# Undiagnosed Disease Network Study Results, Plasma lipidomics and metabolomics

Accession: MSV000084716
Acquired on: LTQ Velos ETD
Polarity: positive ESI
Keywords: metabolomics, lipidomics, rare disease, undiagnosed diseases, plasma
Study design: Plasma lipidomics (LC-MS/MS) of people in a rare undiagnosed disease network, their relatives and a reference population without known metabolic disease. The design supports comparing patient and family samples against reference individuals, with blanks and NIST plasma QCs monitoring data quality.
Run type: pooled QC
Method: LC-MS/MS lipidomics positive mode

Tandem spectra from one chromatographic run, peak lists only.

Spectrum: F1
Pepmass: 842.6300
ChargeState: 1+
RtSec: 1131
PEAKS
783.534,18%
784.560,100%
804.555,19%
805.633,5%

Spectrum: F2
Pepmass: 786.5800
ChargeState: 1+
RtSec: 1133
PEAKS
125.000,5%
184.073,100%
185.077,41%
186.078,39%
187.081,8%

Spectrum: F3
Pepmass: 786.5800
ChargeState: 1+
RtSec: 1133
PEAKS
184.012,100%
185.005,43%
186.007,38%
187.001,8%
645.557,12%
743.490,15%

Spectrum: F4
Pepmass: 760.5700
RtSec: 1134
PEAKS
183.993,100%
185.030,27%
186.040,11%
701.514,5%

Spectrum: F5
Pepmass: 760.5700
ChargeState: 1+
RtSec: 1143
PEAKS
184.028,100%
185.030,25%
186.031,11%

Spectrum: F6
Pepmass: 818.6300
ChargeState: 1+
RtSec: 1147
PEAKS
184.070,35%
759.636,13%
760.606,100%
780.669,5%
781.619,6%

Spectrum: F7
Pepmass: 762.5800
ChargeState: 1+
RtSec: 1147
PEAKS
125.000,5%
184.073,100%
185.077,43%
186.078,48%
187.081,11%

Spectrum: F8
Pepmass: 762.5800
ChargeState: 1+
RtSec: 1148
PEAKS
184.092,100%
185.081,53%
186.096,58%
187.074,16%

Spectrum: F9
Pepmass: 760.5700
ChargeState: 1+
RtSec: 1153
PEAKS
184.029,100%
184.994,29%
186.061,12%

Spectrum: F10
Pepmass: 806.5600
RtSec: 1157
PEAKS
146.982,50%
184.073,14%
601.519,28%
623.501,100%
747.494,56%
806.568,33%

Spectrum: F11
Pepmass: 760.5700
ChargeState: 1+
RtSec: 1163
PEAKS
184.075,100%
185.050,30%
186.065,12%

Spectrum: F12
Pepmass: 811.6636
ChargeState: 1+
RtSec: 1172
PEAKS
184.043,34%
185.063,11%
186.069,4%
671.626,5%
753.656,12%
754.658,100%

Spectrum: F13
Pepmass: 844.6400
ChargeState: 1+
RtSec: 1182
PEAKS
184.136,19%
785.501,44%
786.660,100%
806.752,23%
807.732,7%

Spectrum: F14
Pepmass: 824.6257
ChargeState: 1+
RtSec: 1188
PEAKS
184.135,4%
544.399,17%
570.505,6%
765.611,33%
766.609,100%
792.753,5%

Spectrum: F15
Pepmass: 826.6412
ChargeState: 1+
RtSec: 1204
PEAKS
184.109,14%
462.410,5%
478.230,4%
544.360,6%
626.605,4%
767.487,45%
768.631,100%
783.799,8%

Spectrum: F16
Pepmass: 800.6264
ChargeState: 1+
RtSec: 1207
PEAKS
184.064,22%
185.012,5%
520.337,19%
741.501,6%
742.622,100%
768.664,7%
771.287,6%

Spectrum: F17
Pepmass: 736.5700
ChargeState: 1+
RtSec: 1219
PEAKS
184.073,100%
185.077,25%
186.078,10%

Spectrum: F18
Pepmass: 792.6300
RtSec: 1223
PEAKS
184.038,39%
526.411,4%
651.510,11%
733.603,23%
734.604,100%

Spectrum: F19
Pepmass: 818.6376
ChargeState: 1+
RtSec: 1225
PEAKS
184.048,26%
759.619,24%
760.647,100%

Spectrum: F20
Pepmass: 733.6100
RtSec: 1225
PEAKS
184.042,100%
185.104,25%
186.028,11%
715.676,17%

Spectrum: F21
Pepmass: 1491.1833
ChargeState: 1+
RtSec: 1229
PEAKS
731.627,54%
760.627,75%
774.668,8%
943.702,100%

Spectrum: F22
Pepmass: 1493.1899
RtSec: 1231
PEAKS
731.618,30%
732.651,52%
733.667,27%
746.683,4%
760.665,51%
761.614,71%
762.630,40%
774.678,6%
775.690,8%
776.655,6%
943.713,45%
944.712,100%
945.717,75%

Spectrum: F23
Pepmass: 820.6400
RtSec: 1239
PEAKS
184.074,100%
637.524,11%
761.517,65%
762.615,24%
782.716,7%

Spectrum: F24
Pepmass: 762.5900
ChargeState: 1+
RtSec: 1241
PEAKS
184.072,100%
185.068,28%
186.042,12%

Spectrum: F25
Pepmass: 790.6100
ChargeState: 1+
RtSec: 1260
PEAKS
125.000,4%
184.073,100%
185.077,41%
186.078,42%
187.081,9%

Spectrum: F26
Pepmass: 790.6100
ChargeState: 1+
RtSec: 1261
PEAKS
184.074,100%
185.063,44%
186.073,41%
187.138,10%

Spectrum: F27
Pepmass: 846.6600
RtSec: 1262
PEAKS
184.003,27%
787.592,18%
788.552,100%
808.513,17%
809.632,9%

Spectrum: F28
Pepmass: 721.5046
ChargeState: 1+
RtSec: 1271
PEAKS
183.995,100%
185.030,14%
281.322,5%
298.340,4%
434.222,7%
439.249,5%
441.372,8%
580.618,10%
596.714,21%
597.585,34%
661.602,4%
663.354,26%
674.497,5%
694.792,7%
704.032,15%
719.738,6%

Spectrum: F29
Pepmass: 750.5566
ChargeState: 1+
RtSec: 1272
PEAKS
146.982,13%
184.073,45%
185.077,9%
495.266,56%
551.329,100%
607.392,72%
626.520,5%
663.454,17%

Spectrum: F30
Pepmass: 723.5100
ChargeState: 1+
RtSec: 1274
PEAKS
184.130,4%
577.668,6%
598.605,9%
599.624,32%
625.748,8%
663.521,47%
664.519,100%
705.740,8%

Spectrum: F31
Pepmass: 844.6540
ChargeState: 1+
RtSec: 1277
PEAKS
184.182,23%
550.453,7%
661.692,6%
785.572,100%
786.642,98%

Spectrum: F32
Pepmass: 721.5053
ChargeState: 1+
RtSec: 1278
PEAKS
184.073,100%
185.077,26%
186.078,15%

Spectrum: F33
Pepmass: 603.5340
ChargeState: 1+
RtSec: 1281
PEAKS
135.084,4%
137.033,5%
147.157,3%
149.167,5%
151.161,5%
161.107,4%
163.092,5%
175.193,5%
177.105,5%
189.197,4%
245.167,10%
249.248,5%
263.202,38%
267.293,23%
301.281,5%
319.245,37%
341.338,4%
511.515,3%
529.448,12%
547.524,5%
585.505,3%
603.526,100%

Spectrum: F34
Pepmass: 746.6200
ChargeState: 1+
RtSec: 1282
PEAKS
184.050,48%
185.014,8%
603.576,9%
604.559,14%
605.565,100%
728.660,4%

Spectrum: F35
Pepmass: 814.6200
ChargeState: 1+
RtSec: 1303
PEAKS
184.040,100%
185.034,23%
186.054,4%

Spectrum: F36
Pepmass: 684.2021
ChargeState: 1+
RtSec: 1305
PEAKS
147.066,5%
149.045,36%
167.055,6%
207.032,6%
221.085,45%
223.064,7%
225.043,35%
239.095,20%
266.284,5%
266.999,7%
281.051,17%
285.010,24%
299.062,18%
341.018,94%
355.070,65%
359.028,100%
400.985,16%
418.995,6%
429.089,32%
475.004,7%

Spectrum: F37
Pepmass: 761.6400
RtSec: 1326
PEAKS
184.074,100%
185.087,33%
186.081,11%
743.623,19%

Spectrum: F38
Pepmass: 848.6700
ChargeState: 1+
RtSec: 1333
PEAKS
184.069,100%
415.328,5%
789.671,23%
790.679,41%
810.904,4%

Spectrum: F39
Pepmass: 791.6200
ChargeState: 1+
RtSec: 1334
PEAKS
184.073,100%
185.077,29%
186.078,20%

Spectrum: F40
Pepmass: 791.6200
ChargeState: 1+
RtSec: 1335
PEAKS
184.068,100%
185.072,33%
186.048,17%

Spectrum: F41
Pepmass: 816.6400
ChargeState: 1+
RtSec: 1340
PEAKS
184.028,100%
185.023,29%
186.025,11%

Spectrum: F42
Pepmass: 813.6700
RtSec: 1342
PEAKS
184.020,100%
185.050,24%
186.091,6%
794.890,5%
795.772,20%

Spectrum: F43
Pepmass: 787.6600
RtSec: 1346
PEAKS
184.019,100%
185.058,24%
186.064,6%
769.782,16%

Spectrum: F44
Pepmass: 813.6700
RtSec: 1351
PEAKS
184.023,100%
185.024,26%
186.056,7%
753.612,5%
755.602,5%
794.942,4%
795.671,21%

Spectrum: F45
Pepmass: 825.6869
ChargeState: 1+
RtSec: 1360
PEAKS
183.991,100%
184.978,5%
765.572,12%
766.509,31%
795.793,5%
807.623,16%

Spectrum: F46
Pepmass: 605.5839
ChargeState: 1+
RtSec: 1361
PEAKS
299.235,75%
300.248,4%
346.303,63%
569.669,7%
570.575,82%
588.492,100%

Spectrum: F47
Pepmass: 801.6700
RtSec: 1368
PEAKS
184.015,100%
185.018,23%
185.997,7%
414.297,5%
759.495,27%
783.678,23%

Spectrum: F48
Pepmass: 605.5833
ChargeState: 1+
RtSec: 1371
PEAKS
264.276,10%
265.162,11%
299.191,72%
346.273,62%
570.527,80%
587.611,28%
588.541,100%

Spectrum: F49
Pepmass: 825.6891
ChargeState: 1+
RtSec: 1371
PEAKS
183.992,100%
185.005,17%
685.635,10%
703.639,5%
766.565,7%
767.547,26%
783.513,48%
808.639,21%

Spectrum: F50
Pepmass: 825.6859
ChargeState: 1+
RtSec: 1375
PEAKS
184.015,100%
765.595,10%
766.573,36%
807.656,18%

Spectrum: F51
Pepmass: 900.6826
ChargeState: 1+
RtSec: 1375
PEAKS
184.045,100%
590.556,5%
717.615,4%
840.573,23%
841.654,36%
842.613,9%
882.646,10%
900.677,72%

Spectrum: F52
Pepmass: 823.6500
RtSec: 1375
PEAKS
146.982,5%
184.073,100%
185.077,12%
638.585,6%
639.589,17%
640.591,63%
763.581,11%
764.584,76%
823.656,23%

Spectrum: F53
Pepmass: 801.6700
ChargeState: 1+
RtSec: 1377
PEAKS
184.013,100%
185.016,21%
185.987,7%
782.669,4%
783.647,18%

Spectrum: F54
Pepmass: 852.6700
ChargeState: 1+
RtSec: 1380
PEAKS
184.034,100%
185.015,24%
186.000,7%
792.638,9%
793.607,29%

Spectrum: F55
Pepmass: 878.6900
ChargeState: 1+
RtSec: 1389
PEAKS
184.016,100%
185.009,27%
186.045,7%
819.649,6%

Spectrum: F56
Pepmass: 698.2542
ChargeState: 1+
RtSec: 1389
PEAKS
147.066,10%
149.045,59%
167.056,10%
207.032,14%
209.012,5%
221.085,100%
225.043,80%
239.095,43%
281.051,40%
295.103,29%
299.062,39%
355.070,10%
369.122,11%

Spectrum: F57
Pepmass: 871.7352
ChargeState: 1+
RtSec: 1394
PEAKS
184.091,9%
250.205,9%
251.309,4%
268.100,17%
598.548,6%
633.438,5%
688.617,19%
689.665,19%
786.763,9%
787.702,27%
812.680,12%
813.718,100%
825.661,5%
835.801,4%
853.927,9%

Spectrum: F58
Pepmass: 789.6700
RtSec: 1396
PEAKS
184.042,100%
185.005,20%
186.012,5%
770.706,12%
771.686,11%

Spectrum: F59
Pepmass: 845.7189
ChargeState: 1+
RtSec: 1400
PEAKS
104.107,13%
156.195,6%
184.073,100%
185.077,11%
186.082,5%
202.150,7%
231.166,6%
247.965,7%
268.132,18%
269.144,6%
364.415,6%
801.548,8%
823.682,6%

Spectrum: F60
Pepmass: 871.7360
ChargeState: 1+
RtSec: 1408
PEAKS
184.139,20%
268.164,4%
632.866,6%
633.717,8%
688.557,19%
689.628,6%
752.919,6%
784.929,6%
786.748,9%
787.741,28%
788.393,6%
795.627,30%
811.683,22%
812.651,55%
813.677,100%
815.491,5%
836.906,9%
841.701,6%
852.349,14%
853.832,6%
854.800,5%
855.566,6%

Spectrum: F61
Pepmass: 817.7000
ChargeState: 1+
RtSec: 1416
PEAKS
183.993,100%
185.006,25%
185.984,9%
799.577,13%

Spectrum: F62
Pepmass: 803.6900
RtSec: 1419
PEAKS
184.009,100%
185.003,25%
186.041,6%
679.603,5%
784.687,7%
785.694,19%

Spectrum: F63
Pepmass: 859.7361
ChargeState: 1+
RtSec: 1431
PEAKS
184.109,22%
385.303,16%
386.437,8%
474.393,93%
475.480,100%
520.630,5%
619.448,4%
620.611,12%
676.639,4%
682.366,4%
690.769,4%
696.714,5%
718.818,5%
799.737,7%
800.749,17%
801.987,5%
823.953,4%
829.775,16%
841.809,55%
